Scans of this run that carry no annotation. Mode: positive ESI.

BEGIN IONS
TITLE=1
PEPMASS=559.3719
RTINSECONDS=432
369.136 100
213.978 98
384.766 96
289.901 94
526.323 82
502.963 80
247.204 78
390.117 76
135.002 74
483.795 74
231.957 70
279.015 70
153.051 68
498.732 68
333.332 66
557.285 66
468.254 60
278.099 58
END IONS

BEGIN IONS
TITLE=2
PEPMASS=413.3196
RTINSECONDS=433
413.322 100
371.163 38
187.099 30
167.073 27
207.064 26
268.035 26
335.220 24
396.421 24
378.386 23
368.238 21
302.143 20
378.417 20
345.235 19
372.160 19
336.096 16
268.798 12
353.209 7
END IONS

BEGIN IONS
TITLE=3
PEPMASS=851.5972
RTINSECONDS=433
537.394 100
538.399 33
539.396 14
795.372 6
372.094 6
502.365 5
129.985 5
341.356 4
538.243 4
540.399 4
333.761 4
350.887 4
329.215 4
111.117 4
284.887 4
495.798 4
537.131 4
104.875 4
END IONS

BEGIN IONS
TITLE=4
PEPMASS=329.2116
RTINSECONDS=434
180.942 100
134.942 62
241.097 49
166.967 46
146.945 44
314.136 43
102.919 41
136.931 41
158.975 41
165.933 41
144.954 40
287.065 40
232.999 39
326.287 39
164.936 38
236.995 38
261.053 38
135.940 38
END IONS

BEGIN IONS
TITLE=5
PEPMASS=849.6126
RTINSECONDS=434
537.395 100
538.399 49
539.394 20
540.390 6
335.220 4
143.009 4
179.044 4
329.211 4
336.223 3
199.033 3
395.010 3
225.094 3
538.303 3
537.880 3
539.075 3
807.977 3
536.747 3
537.600 3
END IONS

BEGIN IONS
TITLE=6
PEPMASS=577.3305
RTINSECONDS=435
240.960 100
242.953 93
409.160 56
411.137 36
251.169 34
285.155 34
264.187 31
396.309 31
255.232 31
412.150 31
575.361 31
223.949 30
168.946 29
544.303 29
575.374 29
175.093 28
435.283 27
280.120 27
END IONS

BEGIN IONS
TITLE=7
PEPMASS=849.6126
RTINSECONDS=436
537.394 100
538.397 43
539.393 18
335.208 10
143.019 9
128.108 5
302.253 4
430.133 4
333.957 4
339.131 4
307.968 3
534.039 3
213.969 3
535.314 3
538.131 3
182.088 3
165.162 3
250.860 3
END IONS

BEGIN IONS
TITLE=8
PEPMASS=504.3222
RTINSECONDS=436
501.368 100
236.127 93
502.376 89
254.130 83
504.325 79
501.361 74
502.146 74
148.110 68
190.125 67
276.137 63
395.181 62
265.055 61
210.002 56
392.200 56
120.092 55
180.074 52
237.135 51
330.160 51
END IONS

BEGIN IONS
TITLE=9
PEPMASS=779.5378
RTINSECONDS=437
779.545 100
508.131 39
129.983 38
383.198 37
215.167 33
577.331 33
537.388 33
472.211 32
777.388 30
488.345 30
538.392 29
164.048 27
658.397 27
226.946 27
636.440 27
602.378 26
198.219 25
539.397 25
END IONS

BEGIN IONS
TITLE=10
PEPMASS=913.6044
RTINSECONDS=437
399.212 100
537.392 40
400.213 28
158.153 14
397.273 14
368.444 11
244.082 11
401.203 11
129.985 10
170.975 10
699.549 10
200.104 10
397.840 10
121.126 10
688.580 10
111.905 10
226.943 9
400.270 9
END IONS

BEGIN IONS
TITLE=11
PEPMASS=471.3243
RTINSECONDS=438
207.113 100
175.140 84
171.973 76
260.143 69
253.075 65
185.892 62
469.374 60
208.947 53
204.088 49
287.318 47
273.188 42
469.267 42
466.060 40
469.297 29
365.132 27
166.051 24
END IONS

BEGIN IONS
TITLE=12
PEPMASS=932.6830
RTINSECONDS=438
418.293 100
537.391 50
419.301 35
539.423 27
421.239 25
538.399 21
418.043 15
321.145 14
400.819 13
418.128 13
343.226 12
539.319 12
187.153 12
225.880 12
417.209 12
487.000 12
331.680 11
416.286 11
END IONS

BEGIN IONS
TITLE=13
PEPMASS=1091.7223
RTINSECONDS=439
577.333 100
579.333 78
578.335 35
411.139 25
580.334 25
409.149 24
240.964 23
412.160 18
241.956 16
536.310 16
576.083 16
410.152 15
537.398 13
579.396 12
224.259 11
427.257 10
443.134 10
310.913 10
END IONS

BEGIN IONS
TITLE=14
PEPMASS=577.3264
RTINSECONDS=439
240.962 100
242.959 58
575.401 47
409.146 43
168.934 30
178.933 26
186.958 26
207.096 25
502.909 25
169.935 24
273.172 23
150.052 21
143.022 20
411.170 20
241.966 19
294.108 19
331.180 19
238.901 18
END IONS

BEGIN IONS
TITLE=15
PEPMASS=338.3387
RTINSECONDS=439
198.231 100
111.121 89
310.106 89
107.049 83
222.890 80
308.154 74
97.098 69
256.254 69
233.022 63
216.987 57
266.148 56
184.881 52
END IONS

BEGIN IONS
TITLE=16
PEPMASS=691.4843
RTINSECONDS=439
691.494 100
537.405 19
271.185 17
538.418 16
190.918 15
689.544 13
173.076 12
330.189 12
629.387 12
275.057 12
436.231 12
584.897 12
182.085 11
435.283 11
629.437 11
654.175 11
233.141 11
309.276 11
END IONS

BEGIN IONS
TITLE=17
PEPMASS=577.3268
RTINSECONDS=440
240.960 100
242.958 54
168.938 36
409.149 31
577.330 30
170.935 29
186.949 29
313.132 20
190.971 20
255.258 19
188.955 18
235.136 18
535.274 18
149.022 17
411.143 16
129.999 16
205.127 16
249.130 15
END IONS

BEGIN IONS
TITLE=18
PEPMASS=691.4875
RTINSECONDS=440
691.492 100
607.450 43
641.350 43
301.151 41
426.867 41
570.399 40
538.423 38
242.161 36
630.674 36
222.991 35
291.353 35
447.246 35
473.303 35
265.973 35
395.273 35
118.987 34
474.325 34
653.876 33
END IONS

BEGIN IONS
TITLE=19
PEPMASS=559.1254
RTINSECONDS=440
263.121 100
559.129 89
557.421 85
119.091 81
281.298 79
542.843 79
554.277 77
231.155 72
375.141 68
403.250 68
333.848 62
285.005 60
312.195 59
419.241 59
532.482 59
515.313 55
528.242 55
440.353 49
END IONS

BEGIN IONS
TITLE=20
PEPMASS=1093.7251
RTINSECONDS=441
577.340 100
579.334 69
409.147 50
578.339 41
411.143 37
240.959 33
581.346 24
412.139 20
242.961 18
580.334 17
241.955 12
538.451 11
140.937 10
421.297 10
580.272 10
550.245 10
375.790 10
297.854 9
END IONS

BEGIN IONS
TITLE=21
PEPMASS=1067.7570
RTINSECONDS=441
553.370 100
554.368 53
537.395 19
555.368 14
554.249 13
551.411 13
538.383 12
553.242 12
549.331 11
420.799 9
839.814 9
329.141 9
489.313 9
550.335 9
356.870 9
537.781 9
552.404 9
548.263 8
END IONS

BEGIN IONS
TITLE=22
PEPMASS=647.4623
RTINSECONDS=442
561.408 100
130.155 57
645.454 51
538.398 47
563.873 47
562.364 46
132.095 41
539.387 41
107.969 39
644.434 38
563.556 37
265.149 36
147.119 33
172.119 33
409.159 32
411.170 32
481.168 32
527.383 31
END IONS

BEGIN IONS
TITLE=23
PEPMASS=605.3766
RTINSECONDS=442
603.444 100
537.393 77
538.393 15
539.397 15
517.357 14
430.212 13
603.341 13
201.124 11
326.093 11
514.432 11
105.075 10
143.105 10
200.137 10
602.378 10
229.159 10
348.207 10
409.263 10
542.296 10
END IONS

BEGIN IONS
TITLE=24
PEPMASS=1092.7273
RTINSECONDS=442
577.334 100
579.334 59
578.339 42
409.145 36
580.337 30
412.151 21
242.959 19
240.960 18
410.158 18
411.146 17
537.391 11
271.162 11
579.408 10
238.945 10
308.877 9
577.518 9
651.399 9
366.137 8
END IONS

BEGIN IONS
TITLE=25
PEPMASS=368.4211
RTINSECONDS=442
117.146 100
124.119 90
311.166 56
229.916 48
267.000 44
297.902 42
END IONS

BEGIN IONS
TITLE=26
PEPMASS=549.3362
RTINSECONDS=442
489.321 100
549.343 79
325.086 60
298.346 58
378.189 56
547.352 51
205.096 49
190.059 46
190.130 41
225.078 41
434.245 41
396.885 40
132.910 38
313.170 38
107.086 37
116.063 37
407.124 37
133.060 36
END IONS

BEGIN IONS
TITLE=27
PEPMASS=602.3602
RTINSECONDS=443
537.393 100
542.353 59
246.148 57
292.156 47
602.363 46
490.254 38
517.368 37
369.201 31
129.989 31
430.222 29
310.923 28
483.311 28
201.130 27
97.035 27
145.065 26
301.154 26
368.322 25
538.406 25
END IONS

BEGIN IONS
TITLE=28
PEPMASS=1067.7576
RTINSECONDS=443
553.373 100
537.400 74
551.412 31
554.376 31
553.269 24
555.368 24
554.370 24
538.402 23
550.346 20
810.678 19
552.443 18
419.195 17
377.178 17
539.411 17
551.326 17
489.327 16
556.828 15
225.076 15
END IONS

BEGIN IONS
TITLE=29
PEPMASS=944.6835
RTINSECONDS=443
430.294 100
537.397 72
431.295 20
538.399 18
319.172 9
539.393 9
432.298 9
318.170 6
262.144 5
246.220 5
518.133 5
528.695 5
226.962 5
320.870 5
392.062 5
430.654 5
230.867 4
450.180 4
END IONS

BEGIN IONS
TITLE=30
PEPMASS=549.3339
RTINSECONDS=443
489.318 100
437.207 96
147.044 51
547.396 50
377.200 48
161.062 46
265.117 46
325.095 44
447.031 44
139.042 43
175.984 41
291.975 41
183.949 40
294.169 40
528.612 40
322.169 39
175.111 38
216.143 38
END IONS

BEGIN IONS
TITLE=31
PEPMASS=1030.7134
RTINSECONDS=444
516.331 100
517.333 34
248.126 19
266.135 16
518.336 13
456.304 10
249.136 9
404.203 8
344.188 7
484.815 5
537.396 5
226.951 5
369.874 5
520.272 5
312.681 4
448.884 4
351.162 4
373.158 4
END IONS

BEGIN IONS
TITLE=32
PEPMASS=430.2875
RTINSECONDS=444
318.166 100
311.299 50
430.294 46
241.085 41
278.756 37
149.056 34
158.972 34
198.856 34
111.052 32
248.119 32
218.873 32
234.995 30
224.050 28
404.294 26
266.116 26
309.287 26
428.309 25
262.095 24
END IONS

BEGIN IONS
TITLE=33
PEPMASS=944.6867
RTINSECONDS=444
430.294 100
537.397 52
431.295 29
538.398 12
435.280 8
318.173 7
432.300 7
319.163 6
539.396 5
226.954 5
430.902 3
244.088 3
291.299 3
427.455 3
431.345 3
536.776 3
125.993 3
427.230 3
END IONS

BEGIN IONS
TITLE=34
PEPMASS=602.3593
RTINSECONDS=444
274.145 100
538.415 88
537.397 80
201.131 76
246.146 66
366.222 62
228.143 61
275.153 58
542.342 53
292.154 45
256.141 44
173.058 44
569.368 40
210.149 39
370.187 37
178.999 35
369.213 35
229.129 35
END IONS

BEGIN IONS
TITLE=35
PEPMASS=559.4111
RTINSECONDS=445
301.211 100
547.373 81
429.313 76
163.071 64
135.081 63
174.134 59
377.056 59
330.059 58
407.192 58
410.916 53
557.623 50
269.167 47
358.221 47
188.173 46
302.201 45
171.092 44
327.342 42
361.032 42
END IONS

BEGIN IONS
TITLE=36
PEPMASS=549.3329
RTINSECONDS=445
549.336 100
546.372 82
298.350 52
209.086 37
433.194 37
333.205 36
377.193 36
518.838 36
404.458 36
177.135 34
271.143 33
516.280 32
133.066 31
239.028 30
184.938 29
217.149 29
465.244 29
518.331 29
END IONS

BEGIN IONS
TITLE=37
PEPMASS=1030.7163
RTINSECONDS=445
516.330 100
517.336 44
226.962 20
518.333 17
456.284 14
456.318 14
261.091 13
680.442 13
202.122 12
212.258 12
517.425 12
354.014 11
345.192 11
1005.101 11
275.070 11
351.110 10
352.432 10
248.128 10
END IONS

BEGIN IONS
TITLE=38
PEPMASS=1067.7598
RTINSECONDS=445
553.365 100
537.400 82
555.378 60
554.372 49
549.348 43
551.427 32
553.251 24
485.276 19
628.452 19
552.394 19
267.088 17
326.892 17
950.439 17
284.300 17
284.736 17
539.403 17
547.382 17
775.382 16
END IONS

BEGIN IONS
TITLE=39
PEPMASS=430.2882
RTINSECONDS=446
311.298 100
318.170 85
427.334 57
153.009 42
428.346 41
345.243 36
156.094 34
312.304 31
321.184 24
95.087 24
151.910 22
107.045 20
413.381 13
END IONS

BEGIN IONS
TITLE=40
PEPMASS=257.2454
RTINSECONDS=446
149.132 100
201.142 92
214.123 87
198.116 81
175.083 79
103.061 77
103.077 69
120.075 69
216.021 65
146.068 63
191.023 58
146.931 54
END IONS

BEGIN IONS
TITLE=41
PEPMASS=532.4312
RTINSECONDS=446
143.015 100
144.018 87
161.027 70
301.208 50
115.022 47
480.025 47
530.344 46
133.034 43
216.991 43
105.002 41
403.198 41
465.335 41
160.134 39
530.374 39
529.357 36
148.117 35
438.117 34
355.213 33
END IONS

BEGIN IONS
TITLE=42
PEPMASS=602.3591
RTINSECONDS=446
537.400 100
538.400 56
274.141 35
602.364 32
542.356 30
292.155 29
430.213 28
228.140 28
323.278 28
173.139 26
172.088 25
149.090 24
371.197 24
206.118 24
203.145 23
348.230 23
543.376 23
177.114 22
END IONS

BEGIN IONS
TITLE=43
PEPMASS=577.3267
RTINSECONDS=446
240.960 100
170.939 48
409.147 44
301.211 41
186.955 29
574.440 25
135.871 25
394.240 25
410.001 25
575.394 24
168.939 24
545.387 24
180.938 23
169.938 23
574.871 23
241.944 22
281.989 22
440.946 22
END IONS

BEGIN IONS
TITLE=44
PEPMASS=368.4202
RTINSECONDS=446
319.774 100
165.054 98
270.724 94
256.969 92
333.812 92
282.307 79
337.096 73
128.106 71
293.102 71
278.816 65
180.946 46
275.156 40
190.207 25
105.103 21
175.174 10
234.884 10
END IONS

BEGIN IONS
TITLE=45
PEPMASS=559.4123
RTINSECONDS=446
559.417 100
432.925 26
244.104 26
262.150 21
281.298 21
302.215 20
480.256 20
309.168 19
367.204 19
197.070 19
474.377 18
473.411 16
502.704 16
556.353 15
301.214 15
384.134 15
553.237 15
234.953 14
END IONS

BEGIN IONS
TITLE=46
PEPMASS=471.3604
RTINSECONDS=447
172.112 100
213.937 100
260.236 98
418.471 93
350.809 91
469.401 91
243.119 89
468.324 80
286.038 76
275.044 69
289.915 69
356.239 69
430.333 67
429.276 62
358.402 51
468.462 36
97.953 22
END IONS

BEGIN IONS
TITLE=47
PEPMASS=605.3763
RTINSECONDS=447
537.397 100
603.394 85
603.434 53
538.395 52
539.406 44
543.395 30
178.122 22
325.203 22
280.211 22
297.673 22
326.216 21
131.084 21
225.089 21
600.393 21
602.917 21
126.096 20
252.133 20
366.210 20
END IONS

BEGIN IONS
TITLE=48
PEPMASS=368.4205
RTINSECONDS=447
368.425 100
133.094 14
231.279 13
353.184 4
338.340 4
END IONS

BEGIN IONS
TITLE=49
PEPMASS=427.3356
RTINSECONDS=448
427.340 100
184.895 15
311.300 14
236.799 14
98.988 13
309.070 12
380.407 12
238.886 10
109.106 10
257.122 10
425.335 10
400.920 9
336.082 9
324.801 8
186.947 6
104.106 4
END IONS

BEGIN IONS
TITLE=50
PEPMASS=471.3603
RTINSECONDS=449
172.117 100
242.010 95
354.348 63
261.137 60
137.008 59
133.987 58
324.192 55
469.423 54
306.135 53
220.990 50
294.337 50
469.203 46
468.147 45
469.358 37
219.003 36
362.189 36
332.171 35
338.219 32
END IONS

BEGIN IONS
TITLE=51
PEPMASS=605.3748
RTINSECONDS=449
537.396 100
538.395 45
543.384 34
223.145 27
472.476 17
539.395 17
179.005 17
354.202 17
218.156 16
557.440 16
282.303 15
603.425 15
198.958 14
307.199 14
477.252 14
517.385 14
224.149 14
135.120 14
END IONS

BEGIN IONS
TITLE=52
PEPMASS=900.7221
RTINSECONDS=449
537.399 100
184.887 90
193.160 87
163.142 84
137.108 61
179.149 54
150.132 53
208.168 52
212.175 51
257.937 50
113.100 49
142.129 49
211.178 48
141.086 47
247.881 47
384.275 47
461.778 47
143.010 46
END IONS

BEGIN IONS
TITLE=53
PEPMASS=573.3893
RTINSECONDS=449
240.962 100
571.345 81
232.058 65
409.147 58
143.032 52
222.959 49
536.573 47
268.101 45
130.979 44
231.113 42
159.113 41
502.143 40
225.077 35
162.089 33
243.157 32
313.252 32
463.238 32
527.379 32
END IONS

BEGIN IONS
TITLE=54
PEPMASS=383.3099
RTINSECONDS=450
174.880 100
203.139 88
383.315 86
301.219 68
116.054 65
254.105 65
215.185 58
184.981 54
185.019 26
375.149 9
END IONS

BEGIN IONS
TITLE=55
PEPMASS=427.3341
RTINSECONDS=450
427.340 100
311.295 22
367.276 22
289.186 20
95.089 17
341.275 16
332.958 16
268.227 8
168.150 7
END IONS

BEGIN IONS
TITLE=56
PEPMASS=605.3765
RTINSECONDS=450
537.397 100
274.143 37
539.384 30
538.395 29
252.142 27
282.286 26
540.417 26
223.178 25
310.303 24
603.396 22
220.106 21
443.855 21
543.380 21
97.102 20
319.065 20
390.192 20
263.131 19
543.336 19
END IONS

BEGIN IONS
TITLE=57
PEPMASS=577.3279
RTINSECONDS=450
240.957 100
242.959 49
411.143 48
575.412 36
233.132 32
574.387 32
410.166 31
168.941 24
227.198 24
574.017 23
186.948 23
464.257 22
241.960 21
301.143 21
196.947 20
573.412 20
325.903 19
333.277 19
END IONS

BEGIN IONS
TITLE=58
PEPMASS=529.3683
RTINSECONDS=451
529.374 100
143.018 53
493.014 25
497.798 25
176.111 21
482.379 19
123.017 19
347.999 17
216.146 17
158.125 16
140.147 16
165.057 16
495.758 16
172.088 15
437.288 15
161.026 14
371.952 14
526.231 13
END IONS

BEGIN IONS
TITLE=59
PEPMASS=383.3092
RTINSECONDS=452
113.059 100
170.988 73
184.895 71
298.204 67
296.286 59
352.686 57
124.965 55
339.292 47
188.072 39
342.758 27
352.805 24
302.991 20
277.047 10
END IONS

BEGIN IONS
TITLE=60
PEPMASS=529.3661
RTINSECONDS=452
143.019 100
161.023 82
104.977 61
144.021 46
526.985 39
201.941 38
483.372 38
133.034 37
140.147 37
255.134 37
329.222 36
266.801 34
283.253 32
337.191 32
482.382 31
484.395 31
313.670 30
496.303 29
END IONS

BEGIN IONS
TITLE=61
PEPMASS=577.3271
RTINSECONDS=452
242.961 100
240.962 48
411.145 47
184.889 40
168.932 39
423.268 37
522.790 37
186.946 36
259.290 34
412.151 33
537.425 33
163.924 31
170.942 31
112.054 30
296.327 29
191.072 29
283.840 29
391.215 29
END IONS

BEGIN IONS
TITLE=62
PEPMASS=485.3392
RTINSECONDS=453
348.858 100
241.830 86
265.221 75
458.380 73
180.133 66
325.242 66
258.218 63
158.967 59
275.083 41
427.332 39
266.746 29
480.238 25
269.190 9
END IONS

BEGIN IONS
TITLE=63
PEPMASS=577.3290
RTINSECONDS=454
240.959 100
575.410 81
574.384 69
409.151 65
242.959 58
225.928 54
161.035 48
222.950 44
501.353 43
529.323 42
463.225 36
577.327 36
411.153 36
574.475 36
203.026 33
241.963 33
168.929 31
168.949 30
END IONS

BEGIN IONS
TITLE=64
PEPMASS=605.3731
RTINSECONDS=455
537.396 100
538.394 45
539.393 43
570.375 23
603.409 20
111.077 18
223.140 18
304.989 18
499.118 17
140.140 15
282.276 15
258.144 15
179.010 15
195.993 14
127.960 14
252.961 14
603.456 14
521.416 13
END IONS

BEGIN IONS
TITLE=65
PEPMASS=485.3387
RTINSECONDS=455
485.345 100
339.784 52
346.156 42
455.389 39
299.095 38
469.448 38
263.037 36
301.679 33
483.309 33
323.045 32
400.294 32
400.258 29
483.379 26
482.247 25
479.279 15
179.042 9
327.118 5
END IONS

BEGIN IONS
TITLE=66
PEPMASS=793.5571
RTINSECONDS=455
793.566 100
538.409 24
123.085 18
415.946 17
281.197 16
217.133 16
277.170 15
320.855 15
554.258 15
279.165 14
464.343 13
208.947 12
218.132 12
535.416 12
119.058 12
391.168 12
281.130 12
450.277 12
END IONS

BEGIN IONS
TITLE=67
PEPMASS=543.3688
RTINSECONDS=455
164.932 100
541.377 90
329.102 87
180.949 61
541.409 61
184.889 55
366.118 54
447.317 53
231.009 50
369.282 50
216.990 49
245.839 49
500.355 49
157.140 48
210.978 48
253.880 47
541.531 47
204.965 46
END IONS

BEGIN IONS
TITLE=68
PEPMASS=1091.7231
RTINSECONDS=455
577.336 100
240.960 47
579.333 41
411.144 38
580.335 35
578.336 31
347.294 21
409.150 21
575.984 19
507.145 18
446.677 18
538.400 18
380.033 17
331.130 17
175.953 16
327.306 16
633.421 15
176.072 15
END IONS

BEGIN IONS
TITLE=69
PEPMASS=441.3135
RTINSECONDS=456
438.988 100
387.108 87
255.109 84
301.202 82
379.979 73
233.013 65
148.828 53
383.186 49
222.991 47
256.124 47
335.888 24
220.256 9
300.220 9
END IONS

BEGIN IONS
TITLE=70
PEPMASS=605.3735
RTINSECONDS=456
537.391 100
538.401 47
161.110 17
125.099 14
121.062 14
302.198 13
241.189 13
462.732 13
292.155 12
603.356 12
178.122 11
335.064 11
130.060 11
558.474 10
141.958 10
282.139 10
549.377 10
221.072 9
END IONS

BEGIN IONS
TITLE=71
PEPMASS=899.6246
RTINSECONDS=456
537.396 100
538.398 72
539.398 32
139.140 8
281.214 8
303.119 7
298.149 7
524.598 7
385.237 7
735.382 7
287.085 6
817.418 6
175.942 6
514.247 6
552.746 6
175.148 6
181.943 6
385.180 6
END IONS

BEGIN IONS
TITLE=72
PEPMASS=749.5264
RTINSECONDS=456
709.366 100
537.395 65
711.377 60
184.900 55
385.268 55
739.100 52
519.319 51
237.108 48
243.936 48
123.081 46
230.928 45
745.656 45
694.374 44
270.972 43
443.302 43
239.089 42
280.200 42
710.446 42
END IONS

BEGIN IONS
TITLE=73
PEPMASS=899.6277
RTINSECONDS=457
537.396 100
538.396 53
539.399 16
540.395 8
385.236 5
473.835 5
334.685 4
464.983 4
897.621 4
107.088 4
109.103 4
161.019 4
538.225 4
297.164 4
392.961 3
600.363 3
896.645 3
351.058 3
END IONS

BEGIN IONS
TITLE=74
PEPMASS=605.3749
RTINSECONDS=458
537.398 100
538.401 82
603.403 55
105.077 25
320.276 24
518.331 23
202.992 23
384.302 23
164.922 22
539.432 22
548.212 22
568.419 22
192.053 21
179.989 20
216.785 20
263.137 20
249.287 18
341.305 18
END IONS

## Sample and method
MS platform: maXis
Preparation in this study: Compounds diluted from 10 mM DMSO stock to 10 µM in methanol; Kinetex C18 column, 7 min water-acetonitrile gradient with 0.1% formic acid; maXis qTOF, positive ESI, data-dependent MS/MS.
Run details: method: Bruker maXis qTOF, positive ESI, C18 reversed phase LC-MS/MS; run type: standard; material: natural product library compound MLS000876987
Data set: NIH Natural Products Library
